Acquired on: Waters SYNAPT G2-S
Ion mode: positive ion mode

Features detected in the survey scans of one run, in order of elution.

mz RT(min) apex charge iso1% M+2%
159.9566 0.30 3.9e2 - - -
206.9488 0.38 4.3e2 - - -
307.8618 0.51 8.4e2 - - -
243.8984 0.51 4.6e2 - - -
294.0027 0.85 1.0e3 - - -
145.0495 0.91 2.3e3 - - -
615.1536 0.91 1.5e3 - - -
200.1209 0.91 9.2e2 - - -
126.0916 0.91 6.3e2 - - -
223.0338 0.99 2.2e3 - - -
131.9299 0.99 1.7e3 - - -
133.9279 0.99 9.5e2 - - -
199.9755 0.99 3.5e2 - - -
173.0121 1.04 2.7e3 - - -
219.0170 1.04 2.4e3 - - -
207.9673 1.04 2.3e3 - - -
161.9605 1.04 2.1e3 - - -
190.9875 1.04 1.9e3 - - -
295.0655 1.04 1.7e3 - - -
154.0241 1.04 1.6e3 - - -
115.9557 1.04 1.6e3 - - -
100.9913 1.04 1.5e3 - - -
196.9435 1.04 1.3e3 - - -
236.9924 1.04 9.5e2 - - -
163.9683 1.04 7.2e2 - - -
113.9399 1.04 7.0e2 - - -
412.0127 1.04 5.4e2 - - -
538.1211 1.04 4.2e2 - - -
257.0770 1.04 3.8e2 - - -
231.0425 1.04 3.7e2 - - -
174.9921 1.10 2.0e3 - - -
355.0734 1.10 1.5e3 - - -
275.5660 1.10 1.3e3 - - -
195.0068 1.10 9.1e2 - - -
241.0132 1.10 9.0e2 - - -
344.0295 1.10 8.5e2 - - -
666.0639 1.10 8.2e2 - - -
137.0596 1.10 7.2e2 - - -
135.0028 1.10 6.9e2 - - -
193.9295 1.10 6.4e2 - - -
